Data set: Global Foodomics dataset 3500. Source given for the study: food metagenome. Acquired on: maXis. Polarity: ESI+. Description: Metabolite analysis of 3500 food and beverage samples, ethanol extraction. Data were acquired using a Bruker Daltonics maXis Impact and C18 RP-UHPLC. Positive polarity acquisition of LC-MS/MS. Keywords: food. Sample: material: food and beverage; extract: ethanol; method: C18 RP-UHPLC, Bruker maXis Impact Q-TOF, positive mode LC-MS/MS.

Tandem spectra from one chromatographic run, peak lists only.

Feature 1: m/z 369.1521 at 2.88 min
   peak_mz        int
  367.1365        107
  369.1516        999

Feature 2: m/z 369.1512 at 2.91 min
   peak_mz        int
  367.1358        136
  369.1520        999

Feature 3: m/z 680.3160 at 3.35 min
   peak_mz        int
  194.0696         71
  266.0911         35
  267.0904         11
  269.1230         13
  350.1484        122
  351.1512         17
  353.1569        999
  354.1599        110
  387.1296         11
  622.0259         11
  677.2643         16

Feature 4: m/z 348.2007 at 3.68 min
   peak_mz        int
   95.0479        102
   98.9754         41
  110.9748         60
  116.9850         55
  143.0007         54
  219.0150        100
  237.0284        149
  253.0331         45
  287.0543        999
  288.0576        203
  289.0635         48
  325.0045         51
  343.0071         63

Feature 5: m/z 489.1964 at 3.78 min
   peak_mz        int
   85.0273        144
   97.0264        110
   99.0435        163
  103.0371        221
  109.0269        156
  127.0371        999
  145.0474        412
  146.0515         56
  163.0597         85
  169.0489         49
  183.1017        138
  187.0573         67
  271.0804         91
  289.0886         52

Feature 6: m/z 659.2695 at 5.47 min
   peak_mz        int
  259.0777         43
  335.1643        174
  336.1657         74
  347.0943        999
  348.0970        133
  349.0974         43
  659.2698        504

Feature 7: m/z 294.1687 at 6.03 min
   peak_mz        int
  134.0719         52
  135.0791         82
  136.0742        150
  150.0910        176
  151.0977        999
  152.1035         66
  162.0945         50
  178.0856        233
  179.0924        180
  220.1636        117
  248.1588         82

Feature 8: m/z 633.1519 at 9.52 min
   peak_mz        int
  223.0656         60
  225.0531         72
  226.0407         46
  281.0496         40
  286.0061         47
  286.9994         36
  299.0618         73
  301.0616         72
  355.0689         81
  356.0686         78
  357.0673        153
  359.0324         38
  633.1501        999

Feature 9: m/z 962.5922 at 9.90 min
   peak_mz        int
  681.3478         75
  682.3478         23
  683.3593         41
  684.3661         12
  799.5312         10
  962.5911        999

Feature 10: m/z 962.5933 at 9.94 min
   peak_mz        int
  184.0723         76
  309.2778         79
  575.5053         76
  681.3427         75
  962.5875        999

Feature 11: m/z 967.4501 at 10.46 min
   peak_mz        int
  195.0897         29
  519.2953         33
  521.3051         29
  799.5335        999
  800.5396        549
  801.5461        100
  802.5393         27
  964.3340         19

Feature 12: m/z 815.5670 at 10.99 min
   peak_mz        int
  184.0699         40
  335.2614         25
  519.2941        107
  520.2944         37
  535.2841         20
  537.3393         46
  645.5439        171
  646.5483         75
  815.5644        999

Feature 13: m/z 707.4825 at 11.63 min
   peak_mz        int
  639.4977        999
  640.4989        519
  641.5032        140
  642.5077         52

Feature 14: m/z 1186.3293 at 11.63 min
   peak_mz        int
  227.2000         77
  307.2604         76
  309.2802        231
  310.2815         39
 1182.4392         51
 1182.7744        150
 1183.1093        175
 1183.3431         34
 1183.4462         94
 1183.7632         75
 1184.1136        102
 1184.4512         88
 1184.8011         51
 1186.3269        999

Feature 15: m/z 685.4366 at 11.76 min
   peak_mz        int
  683.5174         25
  685.4359        999

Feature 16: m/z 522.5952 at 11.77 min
   peak_mz        int
  522.5969        999

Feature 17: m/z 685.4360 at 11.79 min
   peak_mz        int
  553.3331          7
  685.4357        999

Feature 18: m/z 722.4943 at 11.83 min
   peak_mz        int
  439.2057         41
  495.2647         99
  496.2632         27
  551.3285        157
  552.3372         49
  607.3871        142
  608.3990         54
  663.4531        109
  664.4553         61
  665.4587         32
  685.4345        999
  686.4374        248

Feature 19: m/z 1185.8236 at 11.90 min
   peak_mz        int
  227.1948         43
  307.2601         47
  309.2778        118
 1139.0946         37
 1168.0975         54
 1168.7643         35
 1182.3242         48
 1182.4415        176
 1182.7852        273
 1183.1118        318
 1183.4462        241
 1183.7788        132
 1184.1101        143
 1185.8219        999

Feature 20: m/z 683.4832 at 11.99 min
   peak_mz        int
   90.9763         46
  559.5141         24
  615.4963        999
  616.4992        528
  617.5082         78

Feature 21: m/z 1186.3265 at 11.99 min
   peak_mz        int
  227.2011         53
  309.2784        119
  310.2804         23
 1182.3336         26
 1182.4541         42
 1182.7782        109
 1183.1140        124
 1183.3427         29
 1183.4437         98
 1183.7748         86
 1184.1178         68
 1184.4526         68
 1184.7932         61
 1186.3260        999

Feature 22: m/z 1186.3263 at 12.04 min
   peak_mz        int
  227.2033         40
  309.2801        135
 1138.7573         55
 1182.4358        122
 1182.7765        287
 1183.1084        258
 1183.3203         35
 1183.4384        136
 1183.7870        171
 1184.1177        168
 1184.3341         39
 1184.4464         81
 1184.7876         67
 1186.3250        999

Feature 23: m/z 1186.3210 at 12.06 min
   peak_mz        int
  227.1988         29
  309.2783        114
  310.2817         42
 1182.3213         27
 1182.4370         55
 1182.7808        201
 1183.1090        130
 1183.3101         27
 1183.4451        180
 1183.7841        116
 1184.1133         91
 1184.4559        117
 1184.7880         55
 1186.3267        999

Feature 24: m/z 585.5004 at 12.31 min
   peak_mz        int
  173.9882         54
  585.5004        999

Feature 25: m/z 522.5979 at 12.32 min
   peak_mz        int
  522.5997        999

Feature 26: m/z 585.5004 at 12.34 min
   peak_mz        int
  585.5010        999

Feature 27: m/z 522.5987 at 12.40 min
   peak_mz        int
  381.3279         59
  522.5990        999

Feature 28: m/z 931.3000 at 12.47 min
   peak_mz        int
  309.2776         94
  805.6254         60
  931.2964        999

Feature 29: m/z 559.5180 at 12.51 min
   peak_mz        int
  559.4134         66
  559.5176        999

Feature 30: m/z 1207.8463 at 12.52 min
   peak_mz        int
  309.2797        143
 1153.4360         45
 1153.7628         61
 1154.1028         48
 1154.4182         46
 1184.7926         33
 1204.3223         47
 1204.8113         91
 1205.1276         41
 1205.3142         34
 1205.7898         36
 1206.3152         60
 1207.8364        999

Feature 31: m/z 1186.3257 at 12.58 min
   peak_mz        int
  227.1991         39
  309.2777         88
 1139.4213         22
 1182.4407         47
 1182.7765        176
 1183.1178        125
 1183.3530         24
 1183.4452         82
 1183.7865        101
 1184.1190         81
 1184.3165         27
 1184.4541         99
 1184.7860         45
 1186.3279        999

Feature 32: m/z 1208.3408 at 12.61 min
   peak_mz        int
  227.2021         31
  307.2582         27
  309.2795        128
 1153.4283         29
 1153.7488         29
 1154.4282         30
 1204.8107         41
 1205.8300         49
 1206.8099         27
 1208.3361        999

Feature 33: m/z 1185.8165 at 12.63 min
   peak_mz        int
  227.1993         31
  307.2633         50
  309.2777         56
  310.2815         42
 1138.7596         33
 1139.0864         30
 1182.4446        135
 1182.7766        164
 1183.1023        160
 1183.4390         99
 1183.7793        130
 1184.1133        122
 1184.2952         43
 1185.8234        999

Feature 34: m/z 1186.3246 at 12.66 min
   peak_mz        int
  227.1977         36
  309.2778         46
  310.2860         20
 1139.0848         37
 1182.4424         50
 1182.7791        159
 1183.1091        176
 1183.4353        115
 1183.7933         73
 1184.1113         99
 1184.3295         23
 1184.4514         90
 1184.7738         38
 1186.3240        999

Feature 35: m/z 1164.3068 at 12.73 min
   peak_mz        int
  309.2799        100
 1160.2971         60
 1160.4374         50
 1160.7980        131
 1161.1110         40
 1161.3080         83
 1161.8016         98
 1162.8030         65
 1164.3121        999

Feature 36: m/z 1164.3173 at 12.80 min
   peak_mz        int
  309.2766        190
 1160.3064         45
 1160.8041        109
 1161.1018         45
 1161.3243         78
 1161.7915         79
 1162.2968         60
 1162.7953         56
 1164.3126        999

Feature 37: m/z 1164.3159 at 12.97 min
   peak_mz        int
  309.2777        115
 1160.3004         38
 1160.4282         48
 1160.7947        103
 1161.1299         36
 1161.3164         48
 1161.4392         45
 1161.8005         53
 1162.1066         52
 1162.3019         49
 1162.7959         88
 1164.3142        999

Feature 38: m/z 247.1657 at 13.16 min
   peak_mz        int
  107.0617         71
  124.0855        999
  125.0879         50
  147.0827         19
  148.0857        279
  149.0888         27
  163.0942         16
  165.1133        135
  189.1121         24
  245.1516         16
